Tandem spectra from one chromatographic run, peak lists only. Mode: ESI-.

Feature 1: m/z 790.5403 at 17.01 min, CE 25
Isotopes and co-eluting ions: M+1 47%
142.0804/9.5
229.1942/9.5
231.1649/10.8
255.2319/14.5
283.2371/16.8
283.2648/45.0
327.2339/100.0
480.3093/16.7
547.3546/8.8
790.5336/53.1

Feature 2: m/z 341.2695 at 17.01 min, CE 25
75.0076/100.0
178.8342/15.5
239.0413/24.4
281.0882/59.6
283.2642/31.9
297.2437/48.8
301.2072/28.2
301.2461/24.4
313.2379/18.4
341.2728/20.6

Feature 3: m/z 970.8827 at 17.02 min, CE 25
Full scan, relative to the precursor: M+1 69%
153.1174/32.7
269.9977/32.0
279.2319/100.0
691.3566/39.0

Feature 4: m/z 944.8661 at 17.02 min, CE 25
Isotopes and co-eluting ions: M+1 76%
105.1053/27.5
121.1588/24.0
186.9053/25.9
279.2348/34.9
281.2485/100.0
301.2375/52.3
433.5332/23.3
454.9183/25.1
618.5399/29.9
669.8530/29.8

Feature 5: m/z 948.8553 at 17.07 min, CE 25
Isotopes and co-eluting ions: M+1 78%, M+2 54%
99.4285/100.0
184.0235/81.2
193.9499/73.4
672.4839/87.4

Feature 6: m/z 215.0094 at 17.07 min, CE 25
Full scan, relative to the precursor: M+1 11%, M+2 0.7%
182.8590/0.5
215.0092/100.0

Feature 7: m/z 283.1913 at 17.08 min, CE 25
144.9032/11.0
221.1902/10.5
239.2009/14.8
240.8694/10.3
254.0296/10.7
265.1802/22.5
283.1955/100.0

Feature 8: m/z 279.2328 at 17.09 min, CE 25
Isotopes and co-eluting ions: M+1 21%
242.2852/1.2
279.2327/100.0

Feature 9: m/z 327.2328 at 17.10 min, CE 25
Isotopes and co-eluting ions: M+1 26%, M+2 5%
75.0076/12.1
113.1003/9.8
126.8439/10.7
283.2420/59.1
301.2041/24.8
301.2436/22.7
321.2527/12.5
327.2296/100.0

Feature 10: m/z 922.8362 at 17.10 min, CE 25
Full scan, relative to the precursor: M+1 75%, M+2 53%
301.2197/100.0
414.7504/27.1
514.2714/33.3
564.9227/29.3

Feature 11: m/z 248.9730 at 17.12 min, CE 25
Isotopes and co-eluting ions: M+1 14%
112.9846/4.6
248.9729/100.0

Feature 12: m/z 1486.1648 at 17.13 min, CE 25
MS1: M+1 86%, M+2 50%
78.9581/39.9
227.8641/21.0
227.8858/30.6
301.2361/20.5
327.3940/18.8
354.0060/20.1
485.4261/20.2
667.4122/19.3
1324.1066/20.8
1486.1581/100.0

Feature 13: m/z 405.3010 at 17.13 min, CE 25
149.0611/18.4
202.9279/20.4
255.2318/100.0
301.2081/39.6
301.2476/29.5
331.2681/52.8
359.0649/47.5

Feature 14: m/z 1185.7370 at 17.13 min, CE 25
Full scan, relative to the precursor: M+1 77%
78.9577/29.8
152.9953/100.0
279.2324/71.9
301.1993/56.1
301.2432/79.4
415.2257/28.2
433.2338/48.0
648.1957/21.4
711.9879/22.9
1185.7365/74.4

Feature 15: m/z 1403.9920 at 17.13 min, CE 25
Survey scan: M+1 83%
152.9944/30.9
255.2327/100.0
281.2498/45.1
301.2198/98.0
391.2243/46.8
410.0506/25.6
673.4832/64.1
994.6826/26.5
1306.1923/27.8
1403.9890/37.7

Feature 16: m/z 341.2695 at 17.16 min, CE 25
75.0076/100.0
89.0230/32.4
168.0393/15.6
179.0555/36.9
239.0400/23.1
281.0879/35.3
283.2622/37.4
297.2431/68.6
341.2704/24.0

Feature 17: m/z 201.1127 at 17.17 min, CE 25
97.0283/5.7
112.9382/5.1
139.0759/7.4
139.1119/25.8
156.8945/6.2
157.0862/9.3
158.8924/20.8
159.8928/6.0
183.1017/16.4
201.1125/100.0

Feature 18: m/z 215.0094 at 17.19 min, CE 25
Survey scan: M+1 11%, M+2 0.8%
214.9598/0.6
215.0093/100.0
215.0485/0.5
215.0581/0.9
215.1275/1.0

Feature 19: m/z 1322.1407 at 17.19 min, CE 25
78.6736/89.5
126.2271/89.9
229.6861/100.0
306.6280/92.2
334.9195/91.9
336.9710/78.2

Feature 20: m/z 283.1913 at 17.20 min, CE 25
215.0104/11.5
240.8692/9.7
257.0411/8.2
265.1810/17.9
283.1947/100.0

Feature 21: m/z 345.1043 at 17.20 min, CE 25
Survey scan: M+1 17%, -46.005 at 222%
110.9355/31.1
144.8954/21.6
158.9379/24.6
173.9259/25.5
202.9281/62.8
239.0418/31.8
299.0986/58.7
301.2374/100.0
308.9085/65.3

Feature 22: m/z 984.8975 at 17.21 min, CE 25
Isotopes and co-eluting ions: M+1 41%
301.2176/100.0
309.2807/50.0
505.7829/35.1
572.0169/34.5

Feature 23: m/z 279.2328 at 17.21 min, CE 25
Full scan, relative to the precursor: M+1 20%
194.0485/3.4
279.2328/100.0

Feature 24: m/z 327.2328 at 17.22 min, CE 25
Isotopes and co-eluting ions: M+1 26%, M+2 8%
75.0074/19.8
230.8236/24.9
255.2015/19.7
269.2142/20.2
283.2441/100.0

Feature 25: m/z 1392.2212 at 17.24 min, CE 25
87.6583/30.4
110.4973/31.9
181.3821/26.6
200.6881/32.9
231.0054/29.0
301.2191/100.0
717.8599/36.5

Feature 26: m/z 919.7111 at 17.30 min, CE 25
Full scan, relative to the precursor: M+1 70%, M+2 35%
88.9095/11.2
110.9382/10.4
112.9847/14.8
213.7539/9.5
248.3089/9.3
301.2051/20.5
301.2392/18.6
433.3192/9.4
741.6075/100.0
873.7083/26.5

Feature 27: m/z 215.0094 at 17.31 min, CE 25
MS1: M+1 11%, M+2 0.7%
182.8583/0.9
215.0092/100.0

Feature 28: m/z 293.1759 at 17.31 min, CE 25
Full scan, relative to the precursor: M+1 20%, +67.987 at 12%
193.1591/20.0
208.0642/16.0
220.1464/16.7
221.1293/1.9
221.1543/70.6
221.1799/1.9
236.0770/2.7
236.1049/100.0
249.1856/11.9
293.1773/64.7

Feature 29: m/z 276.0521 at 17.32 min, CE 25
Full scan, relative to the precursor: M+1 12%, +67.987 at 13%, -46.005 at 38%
193.9973/5.3
208.0643/100.0
221.9037/4.4

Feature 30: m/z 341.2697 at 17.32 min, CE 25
75.0075/100.0
110.9433/18.2
115.9197/24.5
239.0396/35.4
281.0880/62.1
283.2652/36.3
297.2435/74.8
299.0979/22.4
301.2220/61.1
341.2693/32.1

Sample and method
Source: Mus musculus
Mass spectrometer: Thermo Q Exactive Plus Orbitrap
Genotype: wild type
Material: liver
Treatment: 24 h fasting, no NAC
Method: negative mode, reversed phase C18
Project: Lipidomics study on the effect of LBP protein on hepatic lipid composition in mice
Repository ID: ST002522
